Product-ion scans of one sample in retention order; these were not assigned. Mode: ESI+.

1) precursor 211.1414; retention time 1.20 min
| m/e | I(rel) [%] |
| ---: | ---: |
| 70.057 | 100 |
| 86.088 | 54 |
| 183.138 | 44 |
| 72.040 | 9 |
| 155.141 | 7 |
| 138.118 | 7 |
| 114.081 | 6 |
| 194.105 | 6 |
| 98.051 | 6 |
| 185.056 | 5 |
| 167.053 | 5 |

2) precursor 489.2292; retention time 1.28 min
| m/e | I(rel) [%] |
| ---: | ---: |
| 70.036 | 100 |
| 169.099 | 60 |
| 326.137 | 53 |
| 197.092 | 48 |
| 72.052 | 47 |
| 233.089 | 39 |
| 261.086 | 34 |
| 265.083 | 26 |
| 461.209 | 26 |
| 360.160 | 26 |
| 136.042 | 23 |
| 342.145 | 17 |
| 229.080 | 14 |
| 293.074 | 13 |
| 462.207 | 12 |
| 73.055 | 11 |
| 327.141 | 11 |
| 372.112 | 10 |
| 198.093 | 10 |
| 343.145 | 9 |
| 269.077 | 7 |
| 374.139 | 7 |
| 247.062 | 7 |
| 202.047 | 6 |
| 361.157 | 6 |
| 234.090 | 6 |
| 347.126 | 5 |
| 424.096 | 5 |
| 170.106 | 5 |
| 380.812 | 5 |
| 344.160 | 5 |
| 474.191 | 5 |
| 118.068 | 5 |
| 298.136 | 5 |
| 390.132 | 4 |
| 401.111 | 4 |

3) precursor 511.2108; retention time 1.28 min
| m/e | I(rel) [%] |
| ---: | ---: |
| 483.193 | 100 |
| 320.121 | 98 |
| 354.147 | 84 |
| 321.128 | 53 |
| 348.117 | 37 |
| 229.042 | 34 |
| 484.197 | 33 |
| 81.003 | 30 |
| 144.044 | 23 |
| 102.003 | 21 |
| 71.020 | 21 |
| 302.106 | 19 |
| 245.022 | 17 |
| 172.081 | 17 |
| 239.072 | 16 |
| 219.068 | 15 |
| 317.128 | 14 |
| 332.137 | 14 |
| 148.023 | 13 |
| 376.131 | 13 |
| 279.050 | 12 |
| 235.063 | 12 |
| 485.189 | 12 |
| 311.054 | 12 |
| 493.178 | 11 |
| 218.089 | 11 |
| 382.163 | 11 |
| 465.178 | 11 |
| 277.076 | 10 |
| 349.116 | 10 |
| 383.124 | 10 |
| 494.187 | 10 |
| 347.129 | 9 |
| 416.160 | 9 |
| 400.149 | 9 |
| 377.218 | 9 |

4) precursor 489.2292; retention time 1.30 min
| m/e | I(rel) [%] |
| ---: | ---: |
| 116.036 | 100 |
| 360.154 | 85 |
| 474.242 | 77 |
| 326.122 | 76 |
| 326.172 | 65 |
| 169.104 | 65 |
| 363.117 | 56 |
| 202.061 | 48 |
| 261.087 | 44 |
| 359.105 | 43 |
| 293.077 | 42 |
| 197.093 | 42 |
| 70.040 | 41 |
| 457.098 | 35 |
| 372.118 | 33 |
| 474.160 | 33 |
| 455.118 | 29 |
| 474.179 | 27 |
| 471.155 | 26 |
| 443.195 | 25 |
| 353.147 | 25 |
| 461.227 | 24 |
| 472.131 | 23 |
| 246.107 | 21 |
| 473.147 | 17 |
| 262.069 | 17 |
| 472.206 | 16 |
| 364.109 | 11 |
| 230.121 | 10 |
| 456.189 | 7 |
| 462.220 | 6 |
| 463.210 | 6 |

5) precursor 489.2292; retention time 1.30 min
| m/e | I(rel) [%] |
| ---: | ---: |
| 326.136 | 100 |
| 169.097 | 91 |
| 136.047 | 52 |
| 462.214 | 44 |
| 474.199 | 44 |
| 198.094 | 44 |
| 474.238 | 43 |
| 342.155 | 43 |
| 261.086 | 42 |
| 197.090 | 39 |
| 315.142 | 38 |
| 293.075 | 37 |
| 298.139 | 35 |
| 360.155 | 34 |
| 197.115 | 33 |
| 333.160 | 32 |
| 70.032 | 31 |
| 170.105 | 30 |
| 249.061 | 29 |
| 388.087 | 29 |
| 116.036 | 28 |
| 441.187 | 25 |
| 72.049 | 23 |
| 471.148 | 22 |
| 233.086 | 21 |
| 327.137 | 21 |
| 315.036 | 21 |
| 456.248 | 20 |
| 219.073 | 20 |
| 316.146 | 20 |
| 344.076 | 18 |
| 160.000 | 18 |
| 86.063 | 16 |
| 367.128 | 15 |
| 413.107 | 15 |
| 156.047 | 14 |

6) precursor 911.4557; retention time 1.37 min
| m/e | I(rel) [%] |
| ---: | ---: |
| 911.465 | 100 |
| 798.352 | 1 |

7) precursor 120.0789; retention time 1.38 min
| m/e | I(rel) [%] |
| ---: | ---: |
| 77.010 | 100 |
| 50.997 | 89 |
| 65.011 | 45 |
| 66.013 | 18 |
| 74.993 | 18 |
| 91.026 | 16 |
| 106.034 | 9 |
| 103.021 | 9 |
| 67.001 | 6 |
| 80.022 | 3 |
| 100.988 | 3 |

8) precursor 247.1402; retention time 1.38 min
| m/e | I(rel) [%] |
| ---: | ---: |
| 120.047 | 100 |
| 72.051 | 76 |
| 174.088 | 52 |
| 219.111 | 37 |
| 231.030 | 18 |
| 206.055 | 18 |
| 222.125 | 17 |
| 120.998 | 15 |
| 137.042 | 14 |
| 84.998 | 13 |
| 219.075 | 13 |
| 202.102 | 13 |
| 162.019 | 12 |
| 189.051 | 10 |
| 194.051 | 9 |
| 203.001 | 8 |
| 221.115 | 8 |
| 173.064 | 8 |
| 221.079 | 8 |
| 149.034 | 7 |
| 121.055 | 7 |
| 231.124 | 6 |
| 202.060 | 6 |
| 162.044 | 5 |
| 191.085 | 5 |
| 81.004 | 4 |

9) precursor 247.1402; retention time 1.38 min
| m/e | I(rel) [%] |
| ---: | ---: |
| 120.046 | 100 |
| 72.050 | 52 |
| 206.057 | 41 |
| 174.092 | 41 |
| 219.116 | 30 |
| 135.060 | 29 |
| 149.006 | 24 |
| 207.054 | 16 |
| 121.049 | 15 |
| 73.051 | 14 |
| 131.011 | 14 |
| 111.010 | 13 |
| 70.035 | 11 |
| 107.043 | 11 |
| 100.044 | 10 |
| 100.988 | 10 |
| 108.021 | 9 |
| 125.990 | 8 |
| 149.030 | 7 |
| 193.012 | 6 |
| 177.032 | 6 |
| 55.030 | 6 |
| 133.026 | 6 |
| 232.100 | 5 |
| 115.005 | 5 |
| 204.101 | 5 |
| 230.042 | 5 |
| 91.029 | 4 |
| 146.070 | 4 |
| 137.033 | 4 |
| 159.032 | 4 |
| 188.031 | 4 |
| 178.051 | 4 |
| 176.066 | 4 |
| 234.051 | 4 |
| 194.234 | 4 |

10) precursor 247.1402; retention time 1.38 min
| m/e | I(rel) [%] |
| ---: | ---: |
| 55.027 | 100 |
| 85.009 | 83 |
| 118.038 | 83 |
| 120.044 | 64 |
| 95.040 | 59 |
| 103.021 | 53 |
| 81.038 | 50 |
| 72.049 | 49 |
| 91.024 | 43 |
| 67.985 | 38 |
| 140.015 | 36 |
| 128.012 | 35 |
| 108.039 | 34 |
| 58.002 | 33 |
| 56.020 | 32 |
| 79.026 | 31 |
| 105.035 | 31 |
| 113.005 | 30 |
| 175.052 | 30 |
| 189.025 | 28 |
| 96.993 | 27 |
| 206.050 | 25 |
| 77.008 | 24 |
| 122.039 | 24 |
| 109.007 | 24 |
| 178.065 | 24 |
| 57.044 | 23 |
| 115.018 | 23 |
| 137.026 | 23 |
| 54.007 | 23 |
| 216.038 | 22 |
| 187.083 | 22 |
| 108.011 | 20 |
| 127.004 | 19 |
| 167.024 | 18 |
| 72.918 | 17 |

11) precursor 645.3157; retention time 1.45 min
| m/e | I(rel) [%] |
| ---: | ---: |
| 645.321 | 100 |
| 215.125 | 3 |
| 532.241 | 2 |
| 245.104 | 2 |
| 369.189 | 2 |
| 353.082 | 2 |
| 339.735 | 2 |
| 521.228 | 2 |
| 628.300 | 1 |
| 463.242 | 1 |
| 602.423 | 1 |
| 410.148 | 1 |
| 613.256 | 1 |
| 207.139 | 1 |
| 342.098 | 1 |
| 224.084 | 1 |
| 628.196 | 1 |
| 641.622 | 1 |
| 642.349 | 1 |
| 533.233 | 1 |

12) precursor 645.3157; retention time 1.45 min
| m/e | I(rel) [%] |
| ---: | ---: |
| 532.234 | 100 |
| 645.314 | 61 |
| 533.244 | 39 |
| 435.191 | 35 |
| 235.059 | 30 |
| 349.142 | 29 |
| 389.169 | 28 |
| 462.232 | 27 |
| 350.139 | 18 |
| 252.084 | 17 |
| 390.171 | 17 |
| 534.238 | 15 |
| 115.046 | 14 |
| 463.228 | 14 |
| 463.248 | 14 |
| 109.017 | 13 |
| 137.062 | 12 |
| 234.070 | 12 |
| 86.088 | 12 |
| 357.131 | 12 |
| 419.239 | 11 |
| 373.175 | 10 |
| 205.130 | 9 |
| 348.152 | 8 |
| 84.070 | 8 |
| 345.136 | 8 |
| 304.156 | 8 |
| 514.211 | 7 |
| 336.145 | 7 |
| 516.234 | 7 |
| 190.087 | 7 |
| 566.243 | 7 |
| 436.182 | 6 |
| 302.132 | 6 |
| 372.148 | 6 |
| 396.199 | 6 |

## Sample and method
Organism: Antarctic bacteria
Mass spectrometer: Agilent QTOF
Treatment: sodium nitroprusside (SNP)
Medium: SBD
Dataset: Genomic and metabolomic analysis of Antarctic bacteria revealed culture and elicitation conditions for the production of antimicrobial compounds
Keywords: Metabolome, Antarctic, Bacteria
Repository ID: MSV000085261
